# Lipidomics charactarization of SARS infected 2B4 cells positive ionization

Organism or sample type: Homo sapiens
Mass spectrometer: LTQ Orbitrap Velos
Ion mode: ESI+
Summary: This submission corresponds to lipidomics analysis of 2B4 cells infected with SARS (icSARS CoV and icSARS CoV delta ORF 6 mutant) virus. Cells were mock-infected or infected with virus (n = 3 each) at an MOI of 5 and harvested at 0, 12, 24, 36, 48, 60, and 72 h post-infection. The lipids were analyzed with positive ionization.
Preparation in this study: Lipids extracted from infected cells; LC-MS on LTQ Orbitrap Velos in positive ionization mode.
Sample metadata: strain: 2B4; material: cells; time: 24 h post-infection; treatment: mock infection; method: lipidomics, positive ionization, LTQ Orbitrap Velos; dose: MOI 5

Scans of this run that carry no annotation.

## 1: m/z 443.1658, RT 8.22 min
mz = [119.0420, 132.9928, 279.0902, 293.0473, 309.0466, 383.2085, 413.2248, 425.1719, 426.1619, 434.5083];
rel = [0.644, 0.244, 0.198, 0.204, 0.155, 0.078, 0.262, 1.000, 0.124, 0.088];

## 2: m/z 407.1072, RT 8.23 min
mz = [198.9631, 242.9527, 281.0409, 325.0302, 407.1079];
rel = [0.247, 0.619, 0.075, 1.000, 0.629];

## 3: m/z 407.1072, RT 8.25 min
mz = [242.8980, 325.0083, 347.1941, 361.2553, 371.1764, 379.1095, 389.1629, 390.1865, 398.1422, 407.1040];
rel = [0.033, 1.000, 0.046, 0.043, 0.047, 0.042, 0.375, 0.048, 0.047, 0.355];

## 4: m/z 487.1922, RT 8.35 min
mz = [119.0274, 303.2859, 371.1962, 415.2742, 441.1917, 443.2115, 457.2716, 469.1890, 470.1485, 478.1902];
rel = [1.000, 0.051, 0.052, 0.057, 0.067, 0.060, 0.106, 0.534, 0.118, 0.061];

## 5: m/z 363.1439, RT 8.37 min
mz = [247.0421, 293.2289, 307.1460, 317.1965, 319.1619, 327.1041, 335.1643, 345.0747, 346.1034, 363.1430];
rel = [0.125, 0.084, 0.284, 0.127, 0.070, 0.281, 0.066, 1.000, 0.126, 0.075];

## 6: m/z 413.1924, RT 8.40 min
mz = [119.0575, 128.9786, 133.0134, 223.0971, 239.0914, 251.1215, 267.1080, 279.0719, 395.1583, 413.1904];
rel = [0.350, 0.202, 0.454, 0.341, 0.624, 0.477, 0.202, 0.558, 1.000, 0.281];

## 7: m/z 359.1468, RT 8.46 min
mz = [91.0469, 97.0072, 126.9629, 144.9894, 231.0226, 249.0384, 251.0434, 267.0353, 276.9903, 341.1270];
rel = [0.204, 0.106, 0.238, 0.186, 0.086, 0.329, 1.000, 0.491, 0.080, 0.495];

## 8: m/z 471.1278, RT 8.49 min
mz = [119.0379, 371.2078, 401.2567, 411.2614, 425.2887, 441.2263, 443.2932, 452.5101, 453.2461, 454.1995];
rel = [0.108, 0.160, 0.297, 0.137, 0.119, 0.657, 0.088, 0.103, 1.000, 0.286];

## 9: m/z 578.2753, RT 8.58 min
mz = [265.2720, 469.2356, 497.2568, 525.2306, 532.2565, 534.3111, 543.2618, 560.2175, 561.2086, 569.2949];
rel = [0.137, 0.241, 0.131, 0.241, 0.093, 0.118, 1.000, 0.604, 0.714, 0.249];

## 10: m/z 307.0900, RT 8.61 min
mz = [121.0493, 213.0009, 233.1716, 237.0934, 251.0358, 261.1173, 263.0910, 271.2126, 279.2345, 289.1256];
rel = [0.099, 0.118, 0.101, 0.333, 0.352, 0.129, 0.218, 0.091, 0.196, 1.000];

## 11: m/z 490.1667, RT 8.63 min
mz = [119.0249, 297.1128, 413.1949, 431.2155, 444.2103, 455.2066, 471.2566, 472.2418, 473.2057, 481.1405];
rel = [0.283, 0.087, 0.524, 1.000, 0.182, 0.089, 0.071, 0.542, 0.577, 0.069];

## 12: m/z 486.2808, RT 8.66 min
mz = [119.0434, 207.0359, 238.1314, 318.1157, 334.0851, 336.0869, 352.0922, 450.1033, 468.1911, 469.2044];
rel = [0.294, 0.435, 0.170, 0.562, 0.141, 1.000, 0.975, 0.207, 0.792, 0.568];

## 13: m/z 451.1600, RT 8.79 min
mz = [331.1006, 387.1519, 394.0762, 395.0876, 405.0843, 416.1919, 432.3518, 433.1670, 434.1692, 437.1009];
rel = [0.037, 0.422, 0.073, 1.000, 0.066, 0.037, 0.061, 0.640, 0.139, 0.036];

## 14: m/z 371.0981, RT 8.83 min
mz = [91.0567, 149.0438, 167.0544, 266.9969, 268.9763, 281.0491, 285.0074, 299.0587, 339.0368, 355.0668];
rel = [0.135, 0.031, 0.010, 0.055, 0.095, 0.031, 1.000, 0.047, 0.022, 0.367];

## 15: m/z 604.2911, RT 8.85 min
mz = [469.3083, 485.1779, 487.2635, 513.1940, 525.3051, 531.1405, 543.2935, 569.2390, 586.2994, 587.2720];
rel = [0.078, 0.081, 0.055, 0.554, 0.043, 0.175, 0.086, 1.000, 0.096, 0.507];

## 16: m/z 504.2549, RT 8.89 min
mz = [173.0398, 337.1186, 431.1768, 444.2455, 451.1995, 469.2329, 486.2961, 487.2214, 495.2095, 495.9362];
rel = [0.435, 0.148, 0.052, 0.113, 0.429, 0.551, 0.238, 1.000, 0.038, 0.039];

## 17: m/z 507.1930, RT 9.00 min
mz = [293.0226, 427.1367, 447.1771, 451.1623, 461.3036, 471.3598, 472.1503, 477.2679, 489.1220, 490.1486];
rel = [0.018, 0.520, 0.033, 0.034, 0.023, 0.029, 0.095, 0.025, 0.147, 1.000];

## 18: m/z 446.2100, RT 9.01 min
mz = [235.0421, 297.1878, 298.0983, 335.0967, 342.0934, 411.2003, 427.3099, 428.2107, 429.1781, 430.0943];
rel = [0.098, 0.014, 0.015, 0.031, 0.016, 0.039, 0.014, 0.102, 1.000, 0.431];

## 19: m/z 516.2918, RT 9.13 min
mz = [429.2481, 456.2726, 470.2373, 473.2964, 481.1876, 486.3670, 498.2502, 499.2326, 507.1143, 507.9578];
rel = [0.185, 0.141, 0.112, 0.144, 0.365, 0.156, 1.000, 0.772, 0.125, 0.116];

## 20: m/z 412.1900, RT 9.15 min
mz = [133.0094, 133.9931, 209.0558, 227.0228, 243.1247, 244.0410, 262.1246, 318.0921, 394.3359, 395.1496];
rel = [0.085, 0.067, 0.189, 0.636, 0.025, 0.042, 0.018, 0.026, 0.185, 1.000];

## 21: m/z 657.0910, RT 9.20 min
mz = [463.1574, 505.1707, 565.1553, 584.3079, 613.3525, 621.1085, 622.2781, 638.4865, 639.2906, 640.4183];
rel = [0.135, 0.089, 0.501, 0.089, 0.079, 0.179, 0.188, 0.257, 1.000, 0.202];

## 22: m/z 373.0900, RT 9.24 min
mz = [91.0568, 111.0428, 187.0949, 211.0729, 273.1194, 285.0068, 286.0063, 287.0039, 337.2338, 357.0643];
rel = [0.207, 0.195, 0.560, 0.351, 0.179, 0.207, 0.178, 1.000, 0.191, 0.521];

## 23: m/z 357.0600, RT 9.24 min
mz = [91.0566, 93.0535, 267.9970, 268.9919, 270.9729, 285.0073, 286.0070, 287.0042, 311.1387, 357.0638];
rel = [0.201, 0.036, 0.020, 0.041, 0.089, 0.246, 0.164, 1.000, 0.017, 0.216];

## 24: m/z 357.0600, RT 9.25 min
mz = [267.0469, 267.9669, 268.9498, 285.0455, 287.1394, 311.1271, 321.2791, 339.1406, 341.0631, 357.0632];
rel = [0.237, 0.187, 1.000, 0.079, 0.112, 0.077, 0.174, 0.482, 0.134, 0.221];

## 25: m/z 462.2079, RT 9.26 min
mz = [311.1302, 402.2358, 406.2213, 416.2162, 418.2573, 427.1964, 431.2426, 434.2734, 444.1765, 445.1504];
rel = [0.025, 0.032, 0.026, 0.043, 0.035, 0.077, 0.080, 0.026, 0.355, 1.000];

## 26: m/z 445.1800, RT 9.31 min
mz = [113.0587, 119.0846, 133.0637, 149.0585, 211.0735, 257.0706, 341.0148, 345.0946, 351.0757, 359.0255];
rel = [0.037, 0.339, 0.489, 1.000, 0.048, 0.077, 0.112, 0.179, 0.068, 0.216];

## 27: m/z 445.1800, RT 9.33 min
mz = [119.0319, 149.0073, 279.0956, 295.0793, 297.0885, 311.0455, 340.9904, 427.1868, 428.2344, 429.0782];
rel = [0.101, 0.182, 0.164, 0.057, 0.139, 0.112, 0.041, 0.410, 0.167, 1.000];

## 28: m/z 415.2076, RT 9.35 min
mz = [119.0339, 126.9959, 133.0100, 277.0643, 295.0737, 299.1514, 345.0825, 379.1758, 397.1838, 398.1600];
rel = [1.000, 0.084, 0.080, 0.072, 0.292, 0.102, 0.258, 0.219, 0.834, 0.125];

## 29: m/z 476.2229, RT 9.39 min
mz = [119.0242, 134.9957, 265.0515, 267.1433, 339.1122, 382.1327, 399.1506, 441.2544, 458.2355, 459.1898];
rel = [0.198, 0.118, 0.069, 0.091, 0.064, 0.201, 0.077, 0.083, 0.118, 1.000];

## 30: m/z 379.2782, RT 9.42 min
mz = [233.1071, 265.1557, 303.2112, 309.1664, 333.1956, 343.2077, 344.1989, 349.2372, 361.1928, 362.1734];
rel = [0.047, 1.000, 0.187, 0.658, 0.158, 0.078, 0.043, 0.096, 0.324, 0.122];

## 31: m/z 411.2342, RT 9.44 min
mz = [133.0206, 210.1609, 237.0903, 243.0830, 261.0733, 277.1472, 293.1689, 317.1009, 355.1767, 393.1923];
rel = [1.000, 0.189, 0.266, 0.758, 0.196, 0.186, 0.406, 0.525, 0.334, 0.804];

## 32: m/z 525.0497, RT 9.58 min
mz = [301.0524, 433.0427, 453.2576, 469.1721, 489.2727, 490.2395, 495.3133, 506.2878, 507.2816, 508.1798];
rel = [0.109, 0.478, 0.123, 0.149, 0.119, 0.101, 0.115, 0.425, 1.000, 0.551];

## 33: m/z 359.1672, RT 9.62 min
mz = [257.0868, 270.9608, 285.0869, 296.0879, 297.1536, 313.1133, 315.1651, 323.1610, 341.1518, 342.1511];
rel = [0.076, 0.068, 0.331, 0.133, 0.815, 0.233, 0.496, 0.080, 1.000, 0.075];

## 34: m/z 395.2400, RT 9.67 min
mz = [83.0659, 201.0522, 203.0722, 221.0939, 239.0975, 277.1387, 295.1757, 339.1825, 347.2195, 377.2125];
rel = [0.042, 0.150, 0.061, 1.000, 0.042, 0.370, 0.076, 0.358, 0.092, 0.173];

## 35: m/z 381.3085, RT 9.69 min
mz = [311.2201, 328.2634, 329.2529, 335.1981, 345.1960, 346.2758, 347.2447, 353.1779, 363.2756, 364.2879];
rel = [0.069, 0.183, 0.117, 0.044, 0.036, 0.753, 0.132, 0.026, 0.823, 1.000];

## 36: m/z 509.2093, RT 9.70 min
mz = [119.0847, 133.0635, 152.9205, 409.1440, 424.1656, 431.1861, 453.1699, 481.1941, 491.2182, 509.2101];
rel = [0.207, 0.125, 0.080, 0.107, 0.986, 0.152, 0.426, 0.082, 0.090, 1.000];

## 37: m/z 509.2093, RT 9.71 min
mz = [381.1307, 424.1654, 453.1729, 463.1819, 474.1946, 479.1935, 481.2774, 490.4736, 491.2877, 492.2041];
rel = [0.383, 0.259, 0.427, 0.086, 0.212, 0.087, 0.120, 0.130, 0.903, 1.000];

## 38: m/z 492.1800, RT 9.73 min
mz = [119.0441, 358.1512, 429.1973, 446.2578, 457.2514, 473.3077, 474.2802, 475.2409, 475.9990, 483.3680];
rel = [0.105, 0.103, 0.092, 0.174, 0.247, 0.113, 0.746, 1.000, 0.171, 0.468];

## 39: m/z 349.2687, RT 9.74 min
mz = [151.0713, 197.1129, 233.1488, 235.1644, 279.1548, 279.1904, 303.2263, 308.1115, 317.1145, 349.2661];
rel = [0.245, 0.322, 0.197, 0.191, 0.125, 1.000, 0.065, 0.304, 0.066, 0.402];

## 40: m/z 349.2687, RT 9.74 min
mz = [197.0537, 235.1270, 279.1729, 303.1715, 305.1759, 308.0883, 317.0987, 321.1420, 331.1642, 332.1646];
rel = [0.049, 0.049, 1.000, 0.110, 0.112, 0.030, 0.200, 0.029, 0.150, 0.024];

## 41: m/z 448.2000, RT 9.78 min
mz = [235.0459, 297.1096, 392.1271, 402.1808, 413.2163, 429.2511, 430.2295, 431.1907, 432.0824, 439.2251];
rel = [0.106, 0.077, 0.070, 0.083, 0.140, 0.102, 0.746, 1.000, 0.312, 0.128];

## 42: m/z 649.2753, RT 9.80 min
mz = [512.2264, 514.2510, 530.2286, 532.2755, 558.2050, 576.1784, 588.3132, 614.2953, 631.3990, 632.3505];
rel = [0.407, 0.479, 1.000, 0.345, 0.967, 0.960, 0.442, 0.543, 0.351, 0.609];

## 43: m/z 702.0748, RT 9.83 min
mz = [508.0910, 517.4024, 550.1733, 580.0598, 610.1082, 613.0181, 667.3582, 683.5501, 684.3363, 685.3710];
rel = [0.159, 0.101, 0.152, 0.161, 1.000, 0.102, 0.273, 0.112, 0.550, 0.525];

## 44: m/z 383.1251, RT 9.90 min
mz = [247.1026, 304.1237, 323.1599, 327.1621, 337.2586, 347.2281, 355.1763, 364.2759, 365.2094, 366.2017];
rel = [0.133, 0.280, 0.079, 0.179, 0.093, 0.184, 0.093, 0.148, 1.000, 0.148];

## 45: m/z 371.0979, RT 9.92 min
mz = [91.0568, 149.0432, 266.9959, 268.9761, 281.0495, 285.0074, 299.0591, 303.0173, 339.0363, 355.0668];
rel = [0.130, 0.033, 0.037, 0.082, 0.024, 1.000, 0.057, 0.012, 0.014, 0.405];

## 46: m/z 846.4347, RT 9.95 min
mz = [397.2073, 415.1747, 432.1288, 647.5129, 661.6643, 800.4119, 811.5021, 827.5441, 828.5969, 829.4153];
rel = [0.057, 1.000, 0.703, 0.082, 0.460, 0.068, 0.128, 0.062, 0.327, 0.189];

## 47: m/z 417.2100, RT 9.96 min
mz = [119.0845, 120.0878, 121.0912, 133.0630];
rel = [1.000, 0.643, 0.168, 0.011];

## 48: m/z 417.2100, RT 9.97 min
mz = [119.0220, 120.0297, 121.0573, 126.9616, 132.9817, 279.0379, 295.0779, 296.0835, 297.0807, 399.1775];
rel = [1.000, 0.659, 0.165, 0.075, 0.051, 0.077, 0.052, 0.188, 0.239, 0.083];

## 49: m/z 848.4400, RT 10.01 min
mz = [416.3398, 433.3640, 434.3617, 649.6225, 663.5980, 747.7838, 767.3124, 813.5641, 830.5217, 831.4350];
rel = [0.290, 0.292, 0.233, 0.254, 0.658, 0.345, 0.314, 0.363, 1.000, 0.637];

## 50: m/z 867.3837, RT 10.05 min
mz = [437.1862, 438.1454, 453.1194, 585.5882, 607.6049, 682.5645, 807.5997, 832.4518, 849.3554, 850.5136];
rel = [1.000, 0.021, 0.048, 0.028, 0.033, 0.026, 0.023, 0.026, 0.149, 0.081];

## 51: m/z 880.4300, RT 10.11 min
mz = [450.3392, 620.5472, 665.2764, 820.4308, 827.5419, 844.8358, 845.4714, 862.3757, 863.4672, 870.1921];
rel = [0.249, 0.083, 1.000, 0.156, 0.107, 0.095, 0.467, 0.376, 0.163, 0.083];

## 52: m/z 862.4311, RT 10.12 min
mz = [651.5543, 677.5558, 695.4388, 775.2679, 816.3455, 818.5062, 826.4620, 827.4579, 844.3362, 845.3840];
rel = [0.154, 0.418, 0.311, 0.159, 0.139, 0.167, 0.166, 1.000, 0.456, 0.510];

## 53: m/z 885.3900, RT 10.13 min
mz = [282.9734, 453.1929, 454.1651, 455.1840, 603.5640, 624.5706, 625.5262, 850.5083, 867.4451, 868.4362];
rel = [0.120, 0.721, 1.000, 0.655, 0.051, 0.031, 0.313, 0.027, 0.131, 0.054];

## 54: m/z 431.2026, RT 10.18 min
mz = [119.0275, 132.9819, 134.9929, 279.0625, 280.1616, 281.1565, 297.0770, 311.1037, 413.1398, 414.2451];
rel = [0.298, 0.047, 1.000, 0.218, 0.110, 0.151, 0.961, 0.030, 0.346, 0.030];

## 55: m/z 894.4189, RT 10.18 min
mz = [611.8073, 612.7372, 758.5308, 759.3837, 834.5080, 841.5246, 848.5031, 859.5608, 876.3821, 877.4039];
rel = [0.129, 0.132, 0.127, 0.252, 0.189, 0.146, 0.251, 0.659, 1.000, 0.789];

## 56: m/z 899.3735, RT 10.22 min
mz = [453.2268, 469.2370, 601.3286, 619.3510, 639.4900, 785.4633, 855.6342, 871.8270, 881.4780, 882.6432];
rel = [0.508, 0.290, 0.175, 0.284, 0.258, 0.113, 0.126, 0.099, 1.000, 0.206];

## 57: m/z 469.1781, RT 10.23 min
mz = [132.9957, 297.0885, 319.0976, 321.0863, 409.2013, 441.2482, 450.3017, 451.2090, 452.2193, 469.1755];
rel = [0.016, 0.020, 1.000, 0.060, 0.015, 0.017, 0.018, 0.102, 0.021, 0.613];

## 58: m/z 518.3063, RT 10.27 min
mz = [297.0715, 442.2932, 462.2792, 465.2436, 472.3433, 483.3033, 499.2887, 500.2602, 501.2560, 510.0249];
rel = [0.065, 0.090, 0.080, 0.122, 0.090, 0.767, 0.075, 0.638, 1.000, 0.069];

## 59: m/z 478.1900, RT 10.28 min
mz = [119.0206, 120.0146, 251.0911, 253.1103, 281.0754, 358.0773, 415.1795, 432.1983, 460.1927, 461.2229];
rel = [0.680, 0.394, 0.162, 0.172, 0.130, 0.144, 0.310, 1.000, 0.349, 0.336];

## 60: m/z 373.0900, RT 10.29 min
mz = [91.0568, 268.9956, 270.9709, 285.0071, 286.0082, 287.0045, 301.0561, 337.2314, 341.0332, 357.0645];
rel = [0.192, 0.054, 0.066, 0.246, 0.148, 1.000, 0.048, 0.037, 0.041, 0.480];

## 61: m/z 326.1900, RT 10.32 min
mz = [207.0497, 225.0835, 253.0840, 263.1545, 269.1142, 281.1573, 291.1038, 307.1709, 308.2769, 309.1305];
rel = [1.000, 0.029, 0.217, 0.289, 0.025, 0.029, 0.532, 0.040, 0.106, 0.355];

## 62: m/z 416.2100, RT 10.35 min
mz = [119.0756, 120.0536, 126.9834, 133.0396, 209.0953, 278.0799, 295.1036, 296.1096, 398.2350, 399.2796];
rel = [1.000, 0.588, 0.096, 0.043, 0.063, 0.070, 0.149, 0.265, 0.084, 0.070];

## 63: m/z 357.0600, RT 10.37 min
mz = [91.0567, 93.0536, 268.9932, 270.9730, 285.0073, 286.0076, 287.0043, 297.1201, 339.1925, 357.0645];
rel = [0.180, 0.032, 0.055, 0.064, 0.296, 0.242, 1.000, 0.033, 0.033, 0.924];

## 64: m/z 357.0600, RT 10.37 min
mz = [266.9987, 267.9940, 268.9647, 287.0942, 297.1942, 311.2210, 319.1803, 339.1801, 340.1556, 341.0208];
rel = [0.182, 0.179, 0.765, 0.078, 0.173, 0.067, 0.063, 0.627, 0.065, 1.000];

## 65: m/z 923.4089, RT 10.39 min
mz = [453.2521, 663.6873, 775.4511, 829.3165, 833.4957, 879.2833, 888.4388, 905.3616, 906.7178, 907.5453];
rel = [0.165, 0.747, 0.160, 0.159, 0.154, 0.159, 0.266, 1.000, 0.288, 0.157];

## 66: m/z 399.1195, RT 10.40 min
mz = [119.0520, 132.9848, 187.1187, 213.0382, 249.0898, 297.1493, 299.1411, 329.1414, 363.2271, 381.2145];
rel = [0.337, 0.097, 0.179, 0.122, 0.224, 0.349, 0.242, 0.111, 0.122, 1.000];

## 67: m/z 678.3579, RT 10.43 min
mz = [335.2252, 493.2690, 576.0875, 617.4215, 622.0991, 643.3256, 659.6769, 660.3737, 661.3953, 662.2616];
rel = [0.016, 0.235, 0.018, 0.013, 0.018, 0.077, 0.022, 0.117, 1.000, 0.017];

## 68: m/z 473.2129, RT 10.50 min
mz = [119.0291, 337.1014, 353.2031, 413.1083, 427.2636, 429.3081, 437.2591, 445.3167, 455.2188, 456.2362];
rel = [1.000, 0.067, 0.074, 0.060, 0.171, 0.042, 0.041, 0.043, 0.907, 0.174];

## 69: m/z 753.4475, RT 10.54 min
mz = [233.1049, 279.2067, 293.1895, 339.1528, 437.2518, 693.4633, 707.2454, 709.4360, 735.4227, 736.4510];
rel = [0.106, 0.112, 0.199, 0.504, 0.046, 1.000, 0.030, 0.030, 0.153, 0.870];

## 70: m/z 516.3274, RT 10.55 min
mz = [137.9491, 375.2141, 382.1208, 415.2325, 460.2491, 481.2750, 485.2752, 486.2946, 498.2737, 499.2574];
rel = [0.104, 0.076, 0.082, 0.130, 0.089, 0.234, 0.084, 0.100, 0.341, 1.000];

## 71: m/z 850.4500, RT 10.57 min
mz = [106.9080, 229.7469, 243.3037, 255.7662, 292.0473, 321.1267, 331.0561, 437.1896, 451.4459, 553.2515];
rel = [0.052, 0.060, 0.053, 0.063, 0.056, 0.156, 0.053, 0.563, 0.050, 1.000];

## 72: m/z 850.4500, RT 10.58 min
mz = [419.2348, 434.3569, 436.3118, 437.1721, 553.2516, 554.1747, 651.5848, 815.4218, 832.6289, 833.5456];
rel = [0.024, 0.030, 0.030, 0.347, 1.000, 0.024, 0.088, 0.025, 0.031, 0.082];

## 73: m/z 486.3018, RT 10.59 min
mz = [360.0825, 413.1842, 415.3332, 427.1624, 440.1983, 451.2652, 468.2767, 469.2586, 470.2713, 486.3083];
rel = [0.072, 0.070, 0.080, 0.071, 0.133, 0.343, 0.562, 1.000, 0.070, 0.243];

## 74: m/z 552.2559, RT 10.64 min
mz = [119.9826, 138.0107, 415.2111, 418.1035, 479.2555, 516.2584, 517.2601, 534.2864, 535.3001, 543.5793];
rel = [0.150, 0.497, 0.102, 0.018, 0.024, 0.110, 0.018, 1.000, 0.104, 0.016];

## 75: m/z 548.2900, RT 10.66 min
mz = [415.2388, 432.0981, 435.2243, 454.3134, 488.2018, 502.2509, 512.3513, 513.3904, 530.2823, 531.3270];
rel = [0.063, 0.063, 0.158, 0.044, 0.059, 0.048, 0.047, 0.167, 0.417, 1.000];

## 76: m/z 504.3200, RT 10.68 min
mz = [413.3218, 415.2109, 416.2149, 419.2728, 430.1849, 458.2126, 459.3147, 469.2562, 486.1888, 487.2650];
rel = [0.030, 0.210, 0.030, 0.072, 0.085, 0.040, 0.058, 0.322, 0.176, 1.000];

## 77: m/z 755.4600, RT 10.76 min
mz = [339.3360, 340.1795, 341.2217, 621.6041, 695.4014, 709.3980, 719.4089, 720.4537, 737.3773, 738.4263];
rel = [0.151, 0.172, 0.222, 0.113, 0.182, 0.152, 0.139, 0.360, 1.000, 0.928];

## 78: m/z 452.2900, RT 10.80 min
mz = [227.1519, 319.1034, 381.2973, 395.2067, 396.1834, 416.2742, 417.3248, 433.3921, 434.3027, 435.2603];
rel = [0.034, 0.045, 0.032, 0.037, 0.041, 0.034, 0.034, 0.048, 0.250, 1.000];

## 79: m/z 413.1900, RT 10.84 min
mz = [119.0484, 129.0019, 133.0024, 245.0790, 263.0904, 279.0960, 332.1612, 333.1582, 334.1655, 395.1968];
rel = [0.120, 0.071, 0.127, 0.052, 0.055, 0.584, 0.567, 1.000, 0.263, 0.159];

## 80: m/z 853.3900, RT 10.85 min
mz = [423.1301, 437.1807, 438.1794, 439.1754, 554.3481, 654.6172, 668.5540, 793.5367, 835.5103, 836.5123];
rel = [0.047, 0.689, 1.000, 0.768, 0.029, 0.060, 0.030, 0.024, 0.084, 0.077];

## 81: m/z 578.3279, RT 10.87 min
mz = [209.0671, 239.2532, 265.2014, 375.1907, 393.1833, 543.2947, 544.0171, 560.3900, 561.3691];
rel = [0.019, 0.013, 0.031, 0.015, 0.023, 1.000, 0.046, 0.021, 0.255];

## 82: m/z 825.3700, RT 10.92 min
mz = [411.2188, 625.7023, 626.5762, 639.6429, 640.6086, 779.4941, 790.4763, 806.9170, 807.5991, 808.4567];
rel = [0.192, 0.215, 0.718, 0.155, 0.641, 0.182, 0.356, 0.465, 1.000, 0.768];

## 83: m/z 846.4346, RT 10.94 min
mz = [295.1230, 415.2792, 432.2494, 433.1136, 660.6553, 661.7986, 755.3849, 771.4489, 802.4125, 811.4718];
rel = [0.029, 0.765, 1.000, 0.038, 0.047, 0.138, 0.029, 0.034, 0.029, 0.055];

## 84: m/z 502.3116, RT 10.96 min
mz = [175.1319, 373.1719, 415.1888, 428.0642, 429.2514, 467.2596, 472.2584, 484.3523, 485.3323, 493.3123];
rel = [0.013, 0.026, 0.107, 0.020, 0.100, 0.022, 0.013, 0.074, 1.000, 0.013];

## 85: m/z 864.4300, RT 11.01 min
mz = [434.2092, 453.2537, 454.1796, 653.5634, 665.5462, 679.6088, 829.5018, 834.4310, 846.3715, 847.4999];
rel = [0.140, 0.419, 0.306, 0.564, 0.177, 0.509, 0.460, 0.176, 0.359, 1.000];

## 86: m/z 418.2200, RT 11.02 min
mz = [119.0500, 120.0313, 121.0205, 126.9708, 159.0332, 280.0973, 296.0968, 297.0751, 298.1086, 400.2135];
rel = [0.961, 1.000, 0.324, 0.072, 0.070, 0.083, 0.085, 0.231, 0.255, 0.116];

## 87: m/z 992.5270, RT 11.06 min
mz = [580.2456, 775.3100, 932.5801, 946.4971, 949.2292, 956.6612, 957.4794, 958.3401, 974.5659, 975.5368];
rel = [0.168, 0.074, 0.061, 0.114, 0.097, 0.135, 1.000, 0.163, 0.454, 0.163];

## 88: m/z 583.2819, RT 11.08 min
mz = [209.0636, 263.0906, 449.1406, 469.1306, 470.1427, 489.1818, 537.3500, 553.2773, 565.2817, 566.2543];
rel = [0.068, 0.053, 0.059, 1.000, 0.098, 0.274, 0.052, 0.111, 0.342, 0.131];

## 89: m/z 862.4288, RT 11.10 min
mz = [595.3724, 676.5054, 677.5989, 761.7961, 775.6528, 800.6368, 822.0341, 827.5037, 844.4109, 845.3939];
rel = [0.265, 0.409, 1.000, 0.223, 0.237, 0.263, 0.238, 0.538, 0.676, 0.415];

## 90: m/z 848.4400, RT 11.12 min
mz = [415.2335, 416.2194, 417.2410, 432.2867, 433.3618, 434.2281, 532.3866, 747.5417, 830.4103, 831.4436];
rel = [0.648, 1.000, 0.702, 0.086, 0.197, 0.105, 0.081, 0.175, 0.086, 0.124];

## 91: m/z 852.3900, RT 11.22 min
mz = [198.2498, 253.1839, 283.9137, 400.3200, 437.1893, 438.1927, 453.8022, 478.1460, 653.5351, 813.8988];
rel = [0.018, 0.017, 0.017, 0.019, 1.000, 0.997, 0.017, 0.018, 0.021, 0.021];

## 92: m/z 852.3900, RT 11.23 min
mz = [437.1782, 438.1935, 652.5869, 653.5622, 667.5531, 817.4973, 833.8419, 834.5545, 835.3699, 852.3981];
rel = [0.994, 1.000, 0.017, 0.160, 0.042, 0.019, 0.020, 0.029, 0.026, 0.134];

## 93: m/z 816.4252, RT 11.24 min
mz = [402.2834, 605.5723, 617.6462, 629.5468, 630.6518, 631.5930, 753.3461, 781.4792, 798.4207, 799.3798];
rel = [0.023, 0.117, 0.038, 0.064, 0.071, 1.000, 0.038, 0.066, 0.091, 0.092];

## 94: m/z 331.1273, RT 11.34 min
mz = [83.0654, 174.9692, 180.9741, 227.0141, 231.0459, 275.0540, 303.1407, 312.1978, 313.1573, 331.1238];
rel = [0.082, 0.528, 0.052, 0.065, 0.362, 1.000, 0.039, 0.053, 0.255, 0.089];

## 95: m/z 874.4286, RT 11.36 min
mz = [559.2452, 689.0816, 689.6917, 740.3879, 741.4089, 773.6102, 821.4905, 839.4538, 856.5415, 857.4778];
rel = [0.504, 0.175, 0.586, 0.214, 0.951, 0.237, 0.191, 0.354, 0.715, 1.000];

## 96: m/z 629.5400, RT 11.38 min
mz = [267.2682, 271.1852, 289.2046, 341.2859, 342.2865, 343.2650, 345.2514, 594.3237, 611.2750, 612.2545];
rel = [0.063, 0.112, 0.082, 1.000, 0.341, 0.191, 0.300, 0.049, 0.122, 0.135];

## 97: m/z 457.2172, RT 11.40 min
mz = [119.0340, 132.9861, 168.9988, 199.0544, 229.0439, 251.0797, 259.0292, 321.0933, 337.0714, 439.1953];
rel = [1.000, 0.037, 0.040, 0.037, 0.033, 0.025, 0.052, 0.146, 0.150, 0.367];

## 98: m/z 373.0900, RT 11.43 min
mz = [91.0568, 221.1491, 284.1438, 285.0075, 285.1376, 286.0075, 287.0042, 303.2266, 335.2525, 357.0643];
rel = [0.129, 0.952, 0.109, 0.225, 0.229, 0.161, 0.830, 1.000, 0.126, 0.270];

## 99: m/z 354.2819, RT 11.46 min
mz = [103.0760, 175.0667, 266.9583, 337.1424];
rel = [1.000, 0.788, 0.039, 0.489];

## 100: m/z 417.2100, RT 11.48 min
mz = [119.0845, 120.0878, 121.0911, 133.0633, 199.8441, 203.0618, 233.1494, 329.1261, 347.2210, 400.9836];
rel = [1.000, 0.606, 0.146, 0.046, 0.018, 0.017, 0.017, 0.019, 0.021, 0.060];

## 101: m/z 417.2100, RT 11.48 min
mz = [119.0367, 120.0275, 121.0172, 126.9843, 132.9884, 279.0678, 295.0829, 296.0721, 297.0843, 399.1920];
rel = [1.000, 0.661, 0.185, 0.073, 0.062, 0.094, 0.057, 0.183, 0.276, 0.099];

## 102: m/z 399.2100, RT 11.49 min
mz = [119.0504, 120.1060, 128.9760, 133.0122, 261.0632, 263.0826, 279.0566, 299.1108, 329.1015, 381.1631];
rel = [1.000, 0.030, 0.086, 0.058, 0.200, 0.126, 0.380, 0.056, 0.045, 0.161];

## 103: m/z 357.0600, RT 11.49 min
mz = [91.0566, 93.0535, 103.0745, 268.9931, 270.9734, 285.0073, 286.0075, 287.0042, 341.0338, 357.0643];
rel = [0.175, 0.034, 0.041, 0.054, 0.081, 0.342, 0.400, 1.000, 0.032, 0.945];

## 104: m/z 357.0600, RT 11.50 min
mz = [103.0600, 105.0453, 176.0961, 177.0711, 266.9738, 267.9428, 268.9772, 321.1995, 339.1832, 340.1600];
rel = [0.293, 0.163, 0.198, 0.199, 0.275, 0.286, 0.872, 0.205, 1.000, 0.163];

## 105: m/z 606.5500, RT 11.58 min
mz = [247.2160, 265.2453, 266.2264, 267.2288, 321.2470, 532.5310, 553.2974, 571.3093, 588.3393, 589.3128];
rel = [0.041, 0.231, 0.088, 0.098, 0.051, 0.034, 0.114, 1.000, 0.046, 0.057];

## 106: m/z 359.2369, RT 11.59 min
mz = [271.0872, 285.0728, 299.1279, 303.1107, 313.1765, 321.2320, 323.1687, 331.1790, 341.1961, 342.1838];
rel = [0.112, 0.240, 0.087, 0.216, 0.117, 0.123, 0.104, 0.085, 1.000, 0.075];

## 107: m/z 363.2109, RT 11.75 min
mz = [195.0866, 249.1164, 263.1151, 293.1299, 307.1048, 317.2004, 333.1601, 333.7642, 335.2072, 345.1916];
rel = [0.054, 0.204, 0.180, 0.625, 0.187, 0.126, 1.000, 0.061, 0.151, 0.242];

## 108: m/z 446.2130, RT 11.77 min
mz = [195.0995, 235.1475, 334.1046, 390.1175, 411.2110, 415.2210, 427.2783, 428.2650, 429.2414, 430.0976];
rel = [0.040, 0.099, 0.045, 0.039, 0.074, 0.210, 0.039, 0.146, 1.000, 0.252];

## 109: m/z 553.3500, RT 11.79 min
mz = [265.1366, 266.1495, 311.1504, 312.1594, 453.3102, 483.3161, 507.1862, 523.2181, 535.2320, 536.3351];
rel = [0.612, 0.770, 0.097, 0.122, 0.025, 0.044, 0.020, 0.047, 0.164, 1.000];

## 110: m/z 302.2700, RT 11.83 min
mz = [106.1019, 120.0604, 197.1532, 197.8077, 246.1058, 256.2249, 274.2378, 283.2465, 284.2184, 285.1993];
rel = [0.090, 0.208, 1.000, 0.089, 0.092, 0.367, 0.089, 0.069, 0.881, 0.143];

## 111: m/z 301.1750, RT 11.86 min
mz = [231.1147, 241.1292, 245.1221, 255.1762, 259.2069, 265.1955, 269.1025, 273.1915, 282.2088, 283.1856];
rel = [0.043, 0.062, 0.164, 0.223, 0.084, 0.071, 0.042, 0.147, 0.076, 1.000];

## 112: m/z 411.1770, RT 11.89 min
mz = [119.0557, 133.0337, 243.0948, 261.0862, 277.0910, 283.1227, 365.2064, 376.2979, 393.2261, 394.2981];
rel = [0.108, 0.354, 0.133, 1.000, 0.200, 0.057, 0.062, 0.049, 0.215, 0.190];

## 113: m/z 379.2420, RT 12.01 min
mz = [259.1233, 261.1188, 279.1083, 279.9747, 323.1189, 347.1599, 349.2173, 351.2116, 361.2066, 362.1631];
rel = [0.050, 0.026, 1.000, 0.020, 0.036, 0.015, 0.079, 0.017, 0.287, 0.013];

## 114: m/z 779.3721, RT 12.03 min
mz = [209.0647, 327.2203, 365.2343, 493.3576, 571.3620, 594.6746, 611.3231, 744.4378, 761.4609, 762.4051];
rel = [0.280, 0.115, 0.138, 0.080, 0.101, 0.140, 1.000, 0.096, 0.318, 0.177];

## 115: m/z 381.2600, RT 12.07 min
mz = [157.1000, 171.0615, 185.0943, 279.1543, 280.1573, 281.1590, 345.2360, 363.1975, 363.2308, 381.2547];
rel = [0.114, 0.081, 0.354, 0.165, 0.408, 0.272, 0.101, 0.053, 0.050, 1.000];

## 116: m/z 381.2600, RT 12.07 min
mz = [185.0714, 279.1272, 280.1505, 281.1314, 325.1864, 335.2074, 345.3036, 362.3854, 363.2309, 364.2396];
rel = [0.457, 0.266, 0.420, 0.223, 0.195, 0.198, 0.211, 0.156, 1.000, 0.228];

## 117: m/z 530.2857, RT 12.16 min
mz = [135.0371, 277.1075, 363.2479, 419.2210, 457.2820, 499.3491, 508.8861, 511.3415, 512.3325, 513.3244];
rel = [1.000, 0.073, 0.057, 0.812, 0.032, 0.013, 0.018, 0.015, 0.060, 0.130];

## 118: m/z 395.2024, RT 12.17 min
mz = [155.0659, 225.0541, 225.7430, 245.0728, 255.0859, 261.0813, 321.1705, 349.1961, 377.2120, 395.2003];
rel = [0.203, 1.000, 0.053, 0.037, 0.033, 0.038, 0.058, 0.035, 0.113, 0.045];
